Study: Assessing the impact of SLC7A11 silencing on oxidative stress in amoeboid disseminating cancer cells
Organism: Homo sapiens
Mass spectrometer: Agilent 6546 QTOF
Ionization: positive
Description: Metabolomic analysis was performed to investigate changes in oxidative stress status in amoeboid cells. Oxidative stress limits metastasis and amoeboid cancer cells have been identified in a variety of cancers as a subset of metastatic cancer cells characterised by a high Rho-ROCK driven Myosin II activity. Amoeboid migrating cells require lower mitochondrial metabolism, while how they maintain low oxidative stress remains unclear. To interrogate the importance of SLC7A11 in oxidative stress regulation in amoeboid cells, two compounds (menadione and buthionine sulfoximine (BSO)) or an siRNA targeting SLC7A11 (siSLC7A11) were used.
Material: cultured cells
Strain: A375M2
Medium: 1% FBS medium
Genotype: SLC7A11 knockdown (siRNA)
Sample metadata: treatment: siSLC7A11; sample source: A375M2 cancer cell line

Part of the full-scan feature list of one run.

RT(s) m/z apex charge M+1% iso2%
781 1136.244 6.8e3 - - -
781 566.839 6.6e3 - - -
781 1138.250 5.1e3 - - -
782 1278.022 5.1e3 - - -
783 523.173 7.0e3 - - -
784 287.302 1.2e4 - - -
784 1277.924 8.9e3 - - -
784 626.765 5.1e3 - - -
786 147.078 1.6e4 - - -
786 286.270 7.1e3 - - -
786 1022.531 6.6e3 - - -
788 632.783 6.7e3 - - -
788 1277.927 5.5e3 - - -
789 1022.434 8.3e3 - - -
789 1277.667 6.4e3 - - -
789 1136.369 5.6e3 - - -
790 346.254 1.5e4 - - -
790 1022.545 5.5e3 - - -
791 313.195 1.0e4 - - -
791 1022.621 5.1e3 - - -
792 389.246 1.5e4 - - -
792 1278.049 6.0e3 - - -
793 198.938 1.3e4 - - -
795 301.112 1.3e4 - - -
795 1136.159 6.0e3 - - -
796 386.370 1.4e4 1 37 -
796 387.148 6.5e3 - - -
796 190.084 6.4e3 - - -
797 374.901 7.8e3 - - -
797 418.872 5.7e3 - - -
798 372.149 1.1e4 - - -
798 1278.169 5.7e3 - - -
799 221.187 9.5e3 - - -
799 524.243 6.3e3 - - -
800 196.915 9.2e3 - - -
800 1022.444 5.8e3 - - -
801 246.239 6.5e3 - - -
802 353.312 2.3e4 1 33 -
803 338.153 1.6e4 - - -
803 304.885 5.4e3 - - -
804 289.118 1.7e4 - - -
806 240.266 1.4e4 - - -
806 290.115 1.4e4 1 31 -
806 272.104 1.0e4 - - -
806 218.887 9.5e3 - - -
807 226.250 1.5e4 - - -
807 315.174 8.4e3 - - -
807 252.862 5.1e3 - - -
808 340.317 8.6e3 - - -
809 306.178 2.2e4 - - -
809 190.084 1.8e4 - - -
809 633.331 1.7e4 - - -
809 344.133 1.3e4 - - -
809 339.333 1.1e4 - - -
809 296.292 9.2e3 - - -
809 379.326 6.7e3 - - -
809 610.801 6.4e3 - - -
810 304.297 5.7e3 - - -
813 176.069 1.4e4 - - -
813 524.243 6.4e3 - - -
813 335.100 5.7e3 - - -
813 114.036 5.3e3 - - -
814 160.041 1.6e4 - - -
814 301.318 1.1e4 - - -
815 507.147 1.3e4 - - -
817 375.166 7.6e3 - - -
818 320.157 8.9e3 - - -
818 493.010 6.5e3 - - -
820 398.128 1.9e4 - - -
820 483.422 7.4e3 - - -
821 461.267 7.1e3 - - -
823 285.324 7.8e3 - - -
823 311.266 5.5e3 - - -
824 503.278 6.1e3 - - -
825 254.112 6.1e3 - - -
825 1278.042 5.5e3 - - -
827 588.819 5.5e3 - - -
829 266.170 2.6e4 1 19 -
829 226.178 7.5e3 - - -
829 198.183 5.6e3 - - -
830 396.895 5.2e3 - - -
831 117.930 8.5e3 - - -
833 180.928 1.2e4 - - -
833 136.929 6.8e3 - - -
835 471.215 2.3e4 1 22 -
835 424.107 7.2e3 - - -
835 1409.840 7.1e3 - - -
835 1211.718 6.2e3 - - -
836 471.179 1.3e4 - - -
836 1208.729 1.2e4 - - -
836 1208.583 1.1e4 - - -
836 1208.445 8.2e3 1 47 -
836 1211.585 5.8e3 - - -
836 1209.300 5.2e3 - - -
837 1208.742 1.1e4 - - -
837 1208.886 8.8e3 - - -
837 1209.013 8.5e3 - - -
837 1209.159 7.4e3 - - -
837 1208.299 6.5e3 1 63 -
837 1409.681 6.2e3 3 139 -
